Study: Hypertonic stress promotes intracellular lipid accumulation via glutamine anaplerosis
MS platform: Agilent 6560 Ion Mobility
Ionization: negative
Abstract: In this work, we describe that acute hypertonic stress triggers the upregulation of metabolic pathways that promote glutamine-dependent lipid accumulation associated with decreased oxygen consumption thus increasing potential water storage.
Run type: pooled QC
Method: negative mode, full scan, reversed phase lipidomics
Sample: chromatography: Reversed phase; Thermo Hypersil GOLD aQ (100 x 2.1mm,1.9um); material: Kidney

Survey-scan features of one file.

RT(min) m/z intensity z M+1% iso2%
19.09 743.042 1.4e4 - - -
19.09 273.008 1.4e4 - - -
19.11 333.009 1.7e4 - - -
19.11 805.048 1.3e4 - - -
19.12 214.994 9.4e3 - - -
19.12 166.994 8.9e3 - - -
19.12 127.040 8.3e3 - - -
19.14 266.999 1.3e4 - - -
19.14 921.058 1.2e4 - - -
19.14 199.000 1.0e4 - - -
19.16 335.006 1.6e4 - - -
19.16 1057.068 1.0e4 - - -
19.17 455.016 2.0e4 - - -
19.17 286.999 2.0e4 - - -
19.17 537.023 1.7e4 - - -
19.17 461.019 1.4e4 - - -
19.17 321.009 1.4e4 - - -
19.17 329.005 1.4e4 - - -
19.17 867.054 1.3e4 - - -
19.19 305.006 1.5e4 - - -
19.19 725.041 1.5e4 - - -
19.19 327.002 1.4e4 - - -
19.19 295.002 1.3e4 - - -
19.19 1175.062 1.2e4 - - -
19.21 260.996 1.1e4 - - -
19.21 1179.078 7.7e3 - - -
19.22 493.022 1.5e4 - - -
19.22 337.008 1.5e4 - - -
19.24 1031.064 1.1e4 - - -
19.24 207.005 8.8e3 - - -
19.24 215.128 7.8e3 - - -
19.26 747.044 1.6e4 - - -
19.26 663.035 1.4e4 - - -
19.26 228.991 1.3e4 - - -
19.26 1101.072 9.9e3 - - -
19.27 339.007 2.1e4 - - -
19.27 397.013 1.7e4 - - -
19.27 953.061 1.1e4 - - -
19.29 241.006 1.4e4 - - -
19.31 284.998 1.6e4 - - -
19.31 369.033 1.1e4 - - -
19.34 431.013 1.7e4 - - -
19.34 695.036 1.4e4 - - -
19.34 271.004 1.2e4 - - -
19.34 945.059 1.1e4 - - -
19.36 276.996 1.9e4 - - -
19.36 264.996 1.4e4 - - -
19.36 853.053 1.3e4 - - -
19.36 1089.069 9.9e3 - - -
19.36 357.190 8.6e3 - - -
19.36 162.998 7.8e3 - - -
19.37 267.005 1.2e4 - - -
19.39 765.045 1.4e4 - - -
19.39 232.985 1.0e4 - - -
19.41 381.005 1.6e4 - - -
19.41 675.037 1.6e4 - - -
19.41 283.004 1.5e4 - - -
19.41 673.037 1.5e4 - - -
19.41 539.025 1.4e4 - - -
19.41 266.988 1.2e4 - - -
19.41 1181.079 7.8e3 - - -
19.42 994.937 1.5e4 - - -
19.42 238.995 9.6e3 - - -
19.44 557.027 1.5e4 - - -
19.44 1125.075 8.9e3 - - -
19.44 257.139 8.2e3 - - -
19.44 1165.077 7.9e3 - - -
19.46 251.002 1.3e4 - - -
19.49 385.011 1.7e4 - - -
19.49 481.018 1.5e4 - - -
19.49 337.000 1.5e4 - - -
19.49 187.000 1.2e4 - - -
19.51 551.027 1.6e4 - - -
19.51 297.002 1.5e4 - - -
19.51 293.000 1.2e4 - - -
19.51 266.999 1.2e4 - - -
19.51 1199.084 7.8e3 - - -
19.52 301.005 1.9e4 - - -
19.52 631.030 1.4e4 - - -
19.52 925.059 1.2e4 - - -
19.52 154.993 8.0e3 - - -
19.54 359.003 2.0e4 - - -
19.54 257.175 8.0e3 - - -
19.56 505.019 1.8e4 - - -
19.56 427.015 1.6e4 - - -
19.56 685.039 1.4e4 - - -
19.57 355.013 2.1e4 - - -
19.57 465.018 1.9e4 - - -
19.57 809.048 1.3e4 - - -
19.57 1139.077 8.6e3 - - -
19.57 202.995 8.2e3 - - -
19.57 178.994 8.0e3 - - -
19.59 295.002 1.3e4 - - -
19.59 279.002 1.1e4 - - -
19.61 687.038 1.4e4 - - -
19.62 242.991 1.7e4 - - -
19.62 447.019 1.7e4 - - -
19.62 453.015 1.6e4 - - -
19.62 443.016 1.5e4 - - -
19.64 423.011 2.0e4 - - -
19.64 389.010 1.8e4 - - -
19.64 271.006 1.2e4 - - -
19.66 264.991 1.6e4 - - -
19.66 230.988 1.5e4 - - -
19.66 251.010 1.0e4 - - -
19.66 214.997 9.9e3 - - -
19.67 254.988 1.6e4 - - -
19.67 457.017 1.5e4 - - -
19.67 304.998 1.5e4 - - -
19.67 305.020 1.3e4 - - -
19.69 1185.083 7.8e3 - - -
19.72 201.113 9.4e3 - - -
19.74 267.005 1.3e4 - - -
19.74 1105.072 9.8e3 - - -
19.74 1071.071 9.6e3 - - -
19.74 207.005 9.5e3 - - -
19.74 299.150 8.7e3 - - -
19.75 212.998 1.1e4 - - -
19.75 1177.078 8.1e3 - - -
19.77 263.003 1.5e4 - - -
19.77 243.004 9.6e3 - - -
19.77 257.175 8.5e3 - - -
19.79 643.035 1.6e4 - - -
19.79 817.050 1.3e4 - - -
19.79 273.015 1.2e4 - - -
19.80 303.004 1.4e4 - - -
19.80 337.008 1.4e4 - - -
19.80 216.992 1.2e4 - - -
19.80 373.186 8.4e3 - - -
19.80 357.190 7.8e3 - - -
19.82 224.998 1.4e4 - - -
19.84 325.002 1.6e4 - - -
19.84 209.003 1.2e4 - - -
19.85 231.004 1.6e4 - - -
19.85 869.054 1.2e4 - - -
19.85 185.082 1.1e4 - - -
19.87 200.998 7.9e3 - - -
19.89 633.033 1.6e4 - - -
19.89 1175.079 8.5e3 - - -
19.89 387.202 8.5e3 - - -
19.90 271.003 1.3e4 - - -
19.92 587.028 1.5e4 - - -
19.92 703.041 1.5e4 - - -
19.92 949.061 1.1e4 - - -
19.94 236.997 1.7e4 - - -
19.94 317.004 1.6e4 - - -
19.94 627.032 1.5e4 - - -
19.94 244.985 1.4e4 - - -
19.94 253.009 9.2e3 - - -
19.95 204.991 2.0e4 - - -
19.95 383.012 1.9e4 - - -
19.95 299.001 1.7e4 - - -
19.95 304.997 1.3e4 - - -
19.95 218.988 1.3e4 - - -
19.95 215.128 8.3e3 - - -
19.97 499.020 1.6e4 - - -
19.97 250.994 1.4e4 - - -
19.97 222.999 1.1e4 - - -
19.97 1151.077 8.2e3 - - -
19.97 243.124 7.9e3 - - -
19.99 451.017 1.8e4 - - -
19.99 1059.067 1.0e4 - - -
20.00 245.001 1.4e4 - - -
20.00 845.051 1.2e4 - - -
20.02 255.003 1.1e4 - - -
20.02 1181.079 8.0e3 - - -
20.02 206.988 8.0e3 - - -
20.05 367.009 1.7e4 - - -
20.05 1001.062 1.1e4 - - -
20.07 369.034 1.2e4 - - -
20.09 242.988 1.5e4 - - -
20.09 233.004 1.0e4 - - -
20.10 230.988 1.3e4 - - -
20.10 1012.059 8.7e3 - - -
20.12 603.032 1.4e4 - - -
20.14 251.002 1.1e4 - - -
20.15 273.009 1.5e4 - - -
20.15 1043.066 1.0e4 - - -
20.17 601.030 1.6e4 - - -
20.17 1219.083 8.2e3 - - -
20.19 381.008 1.7e4 - - -
20.19 623.033 1.5e4 - - -
20.20 285.001 1.5e4 - - -
20.20 593.031 1.5e4 - - -
20.22 259.001 2.2e4 - - -
20.22 337.007 1.5e4 - - -
20.22 327.002 1.4e4 - - -
20.22 244.996 1.4e4 - - -
20.22 1081.071 9.4e3 - - -
20.24 401.010 2.0e4 - - -
20.24 377.009 1.4e4 - - -
20.24 797.047 1.3e4 - - -
20.24 162.998 8.0e3 - - -
20.27 421.013 1.7e4 - - -
20.27 365.012 1.6e4 - - -
20.27 257.175 8.4e3 - - -
20.29 243.160 1.1e4 - - -
20.29 243.123 8.3e3 - - -
20.30 351.007 2.4e4 - - -
20.30 301.002 1.5e4 - - -
20.30 979.063 1.1e4 - - -
20.30 1167.078 7.8e3 - - -
20.32 242.988 1.6e4 - - -
20.32 299.001 1.6e4 - - -
20.32 241.007 1.5e4 - - -
20.32 231.004 1.3e4 - - -
20.32 887.055 1.2e4 - - -
20.32 271.005 1.1e4 - - -
20.34 415.015 1.8e4 - - -
20.34 387.015 1.8e4 - - -
20.34 661.036 1.6e4 - - -
20.34 825.050 1.4e4 - - -
20.34 265.009 1.0e4 - - -
20.34 1109.073 8.8e3 - - -
20.35 226.997 2.0e4 - - -
20.35 403.012 1.6e4 - - -
20.37 243.004 1.0e4 - - -
20.39 341.005 2.5e4 - - -
20.40 303.004 1.4e4 - - -
20.40 292.997 1.2e4 - - -
20.40 999.064 1.1e4 - - -
20.42 469.021 1.8e4 - - -
20.43 1013.065 1.1e4 - - -
20.43 804.575 8.9e3 - - -
20.45 421.188 2.0e4 - - -
20.45 311.004 1.2e4 - - -
20.45 1033.065 1.1e4 - - -
20.47 266.999 1.3e4 - - -
20.48 305.021 1.3e4 - - -
20.48 170.988 9.1e3 - - -
20.48 206.989 7.8e3 - - -
20.48 1211.080 7.8e3 - - -
20.50 313.238 8.8e3 - - -
20.50 154.993 8.1e3 - - -
20.52 269.001 2.0e4 - - -
20.53 254.989 1.6e4 - - -
20.53 697.039 1.5e4 - - -
20.53 267.006 1.2e4 - - -
20.53 266.988 1.1e4 - - -
20.55 529.025 1.7e4 - - -
20.55 219.004 1.1e4 - - -
20.57 373.010 2.4e4 - - -
20.57 283.003 1.5e4 - - -
20.57 238.995 8.4e3 - - -
20.58 162.998 8.2e3 - - -
20.60 353.009 1.7e4 - - -
20.60 313.006 1.6e4 - - -
20.62 305.007 1.5e4 - - -
20.62 257.003 1.4e4 - - -
20.62 357.190 7.9e3 - - -
20.65 361.009 1.5e4 - - -
20.65 369.034 1.1e4 - - -
20.67 305.021 1.3e4 - - -
20.68 489.271 7.9e3 - - -
20.70 229.008 1.0e4 - - -
20.72 273.009 1.6e4 - - -
20.72 251.010 1.1e4 - - -
20.75 266.988 1.4e4 - - -
20.75 111.045 1.1e4 - - -
20.75 285.207 1.1e4 - - -
20.75 178.995 8.7e3 - - -
20.77 371.010 1.8e4 - - -
20.77 295.002 1.5e4 - - -
20.77 539.025 1.4e4 - - -
20.77 337.008 1.4e4 - - -
20.77 969.062 1.2e4 - - -
20.77 202.995 8.2e3 - - -
20.78 243.123 7.8e3 - - -
20.82 212.997 1.2e4 - - -
20.82 214.996 1.1e4 - - -
20.82 238.995 8.4e3 - - -
20.83 791.046 1.4e4 - - -
20.83 771.046 1.4e4 - - -
20.83 843.052 1.3e4 - - -
20.83 251.002 1.2e4 - - -
20.85 511.024 1.5e4 - - -
20.87 242.991 1.6e4 - - -
20.87 305.004 1.6e4 - - -
20.87 461.019 1.4e4 - - -
20.87 1294.917 7.7e3 - - -
20.88 291.006 2.5e4 - - -
20.88 231.004 1.3e4 - - -
20.90 707.040 1.4e4 - - -
20.92 273.015 1.6e4 - - -
20.92 230.988 1.4e4 - - -
20.92 292.998 1.2e4 - - -
20.92 255.007 1.1e4 - - -
20.93 393.010 1.3e4 - - -
20.95 337.000 1.5e4 - - -
20.95 267.005 1.2e4 - - -
20.95 1027.066 1.1e4 - - -
20.97 264.991 1.5e4 - - -
20.98 260.999 1.2e4 - - -
21.00 271.005 1.3e4 - - -
21.00 279.002 1.2e4 - - -
21.02 645.031 1.5e4 - - -
21.02 176.998 1.3e4 - - -
21.02 981.063 1.1e4 - - -
21.05 295.002 1.3e4 - - -
21.05 230.998 1.3e4 - - -
21.07 305.007 1.3e4 - - -
21.08 218.997 1.0e4 - - -
21.10 273.009 1.5e4 - - -
21.12 265.009 1.0e4 - - -
21.13 411.017 1.3e4 - - -
21.13 154.993 8.1e3 - - -
21.15 831.051 1.3e4 - - -
21.15 235.001 8.5e3 - - -
21.18 857.053 1.3e4 - - -
21.20 201.113 9.9e3 - - -
21.21 242.992 1.5e4 - - -
21.21 311.169 1.5e4 - - -
21.23 399.012 1.7e4 - - -
21.23 555.025 1.4e4 - - -
21.23 251.002 1.2e4 - - -
21.23 266.988 1.2e4 - - -
21.25 369.004 1.9e4 - - -
21.25 451.017 1.6e4 - - -
21.25 379.010 1.6e4 - - -
21.25 262.994 1.3e4 - - -
21.25 263.010 1.2e4 - - -
21.25 1021.066 9.9e3 - - -
21.26 155.071 1.1e4 - - -
21.26 206.988 7.7e3 - - -
21.28 487.020 1.9e4 - - -
21.28 272.997 1.3e4 - - -
21.30 257.175 8.8e3 - - -
21.30 459.227 7.8e3 - - -
21.31 295.003 1.3e4 - - -
21.31 255.002 1.0e4 - - -
21.31 185.082 1.0e4 - - -
21.33 267.005 1.2e4 - - -
21.35 271.017 9.2e3 - - -
21.35 299.150 8.8e3 - - -
21.36 299.001 1.7e4 - - -
21.36 375.006 1.6e4 - - -
21.36 244.997 1.5e4 - - -
21.36 373.186 9.1e3 - - -
21.38 202.995 9.0e3 - - -
21.38 1221.082 7.8e3 - - -
21.40 1055.071 1.0e4 - - -
21.40 111.045 9.4e3 - - -
21.41 254.988 1.6e4 - - -
21.41 311.006 1.1e4 - - -
21.41 299.186 7.8e3 - - -
21.43 305.021 1.3e4 - - -
21.43 178.995 8.8e3 - - -
21.45 304.997 1.5e4 - - -
21.45 127.040 8.6e3 - - -
21.46 231.004 1.2e4 - - -
21.48 230.988 1.3e4 - - -
21.48 266.999 1.2e4 - - -
21.48 369.034 1.2e4 - - -
21.48 218.988 1.1e4 - - -
21.48 215.128 9.4e3 - - -
21.48 154.993 8.5e3 - - -
21.51 219.004 1.2e4 - - -
21.53 336.999 1.5e4 - - -
21.53 283.003 1.3e4 - - -
21.53 337.027 1.2e4 - - -
21.53 1185.081 8.0e3 - - -
21.55 170.988 8.1e3 - - -
21.56 415.015 1.7e4 - - -
21.56 279.002 1.2e4 - - -
21.56 185.028 1.1e4 - - -
21.58 353.005 1.5e4 - - -
21.61 271.004 1.2e4 - - -
21.61 206.988 7.8e3 - - -
21.63 773.045 1.4e4 - - -
21.63 166.994 8.8e3 - - -
21.65 517.021 1.5e4 - - -
21.65 1191.079 8.2e3 - - -
21.65 197.002 8.1e3 - - -
21.66 367.009 1.6e4 - - -
21.70 311.003 1.1e4 - - -
21.71 251.010 9.4e3 - - -
21.73 267.006 1.1e4 - - -
21.76 282.999 1.3e4 - - -
21.76 283.017 1.0e4 - - -
21.76 271.018 8.4e3 - - -
21.78 274.999 1.6e4 - - -
21.81 242.990 1.7e4 - - -
21.81 273.009 1.5e4 - - -
21.81 250.994 1.1e4 - - -
21.81 270.999 1.0e4 - - -
21.83 205.006 7.7e3 - - -
21.84 1067.070 9.5e3 - - -
21.86 369.033 1.1e4 - - -
21.88 289.007 1.7e4 - - -
21.88 220.985 1.1e4 - - -
21.89 245.002 1.3e4 - - -
21.89 244.985 1.3e4 - - -
21.91 254.988 1.4e4 - - -
21.91 295.002 1.4e4 - - -
21.91 263.002 1.3e4 - - -
21.93 283.003 1.5e4 - - -
21.93 267.006 1.1e4 - - -
21.93 261.001 1.1e4 - - -
21.94 336.999 1.5e4 - - -
21.94 244.996 1.4e4 - - -
